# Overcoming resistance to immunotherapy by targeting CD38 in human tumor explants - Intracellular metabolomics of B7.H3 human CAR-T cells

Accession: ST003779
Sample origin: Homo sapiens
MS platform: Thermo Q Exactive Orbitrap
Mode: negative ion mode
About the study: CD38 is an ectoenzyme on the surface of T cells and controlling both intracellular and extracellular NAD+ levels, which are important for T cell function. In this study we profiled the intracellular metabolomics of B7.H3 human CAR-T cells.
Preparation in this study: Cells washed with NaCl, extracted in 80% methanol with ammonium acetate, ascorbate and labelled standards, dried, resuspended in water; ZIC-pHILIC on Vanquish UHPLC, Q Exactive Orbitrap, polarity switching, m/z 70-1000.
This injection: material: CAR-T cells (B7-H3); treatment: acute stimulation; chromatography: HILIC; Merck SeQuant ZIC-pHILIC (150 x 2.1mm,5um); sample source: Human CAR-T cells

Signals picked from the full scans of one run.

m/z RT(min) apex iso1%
135.030 8.82 1.6e7 -
154.062 8.82 7.2e6 8
123.061 8.82 6.7e6 -
103.003 8.82 6.6e6 -
219.050 8.82 5.9e6 12
308.098 8.82 5.0e6 11
118.051 8.82 4.7e6 -
319.006 8.82 4.4e6 16
85.029 8.82 3.2e6 -
199.049 8.82 3.2e6 -
283.029 8.82 3.1e6 -
364.118 8.82 2.3e6 14
172.957 8.82 1.7e6 -
330.918 8.82 1.6e6 31
96.969 8.84 3.1e7 1
231.062 8.84 3.0e7 8
163.073 8.84 2.0e7 -
174.040 8.84 1.3e7 7
379.068 8.84 5.3e6 14
201.051 8.84 4.9e6 8
142.998 8.84 4.7e6 -
323.061 8.84 3.9e6 11
99.008 8.84 3.9e6 -
147.029 8.84 3.8e6 8
105.019 8.84 3.2e6 -
89.024 8.84 3.0e6 -
111.008 8.84 2.3e6 -
391.032 8.84 2.0e6 -
439.148 8.84 1.9e6 20
285.025 8.84 1.9e6 -
291.071 8.84 1.8e6 -
117.019 8.84 1.8e6 -
367.105 8.84 1.7e6 -
170.093 8.84 1.7e6 -
187.024 8.84 1.6e6 -
292.072 8.86 2.0e7 9
242.079 8.86 2.0e7 8
226.996 8.86 1.7e7 6
87.008 8.86 8.3e6 3
351.073 8.86 3.7e6 -
391.088 8.86 1.5e6 -
305.051 8.86 1.5e6 -
217.035 8.88 4.0e6 9
294.082 8.88 3.2e6 -
235.045 8.88 2.5e6 -
127.003 8.88 2.0e6 -
353.089 8.90 9.8e6 13
337.105 8.90 3.2e6 -
352.093 8.90 2.4e6 -
318.095 8.92 1.1e7 10
197.807 8.92 2.5e6 -
195.810 8.92 2.2e6 -
171.006 8.94 1.5e7 4
337.058 8.94 9.1e6 -
365.053 8.94 6.6e6 13
309.063 8.94 4.5e6 9
256.095 8.94 4.5e6 -
197.021 8.94 3.4e6 5
364.056 8.94 2.0e6 -
422.143 8.96 2.9e6 19
336.062 8.96 2.5e6 -
130.051 8.98 2.5e6 -
165.040 9.00 3.7e8 6
339.074 9.00 2.9e8 11
338.077 9.00 7.2e7 -
331.088 9.00 4.1e6 14
353.070 9.02 4.8e6 11
187.022 9.02 2.9e6 9
165.047 9.03 2.7e6 -
339.095 9.03 2.3e6 -
269.013 9.07 5.7e6 3
353.053 9.07 3.7e6 14
307.047 9.07 2.0e6 11
268.017 9.07 1.6e6 -
94.980 9.09 1.8e7 -
346.991 9.11 3.0e6 15
352.093 9.11 2.3e6 -
113.024 9.11 1.5e6 -
175.024 9.19 4.3e6 -
226.996 9.19 3.9e6 7
346.055 9.19 2.8e6 13
101.024 9.29 3.4e6 -
247.093 9.29 1.5e6 -
145.062 9.30 2.3e7 6
127.051 9.30 1.6e6 -
119.035 9.32 2.1e6 -
662.102 9.34 2.4e6 28
367.051 9.38 1.2e7 13
271.003 9.38 3.4e6 5
349.058 9.38 1.7e6 14
249.021 9.38 1.6e6 -
124.007 9.40 9.3e7 0
375.037 9.40 4.8e6 14
125.010 9.40 2.2e6 -
339.056 9.40 1.5e6 18
300.039 9.42 4.6e6 8
175.032 9.42 3.0e6 6
359.042 9.44 2.9e7 12
115.003 9.44 1.1e7 4
358.046 9.44 7.2e6 -
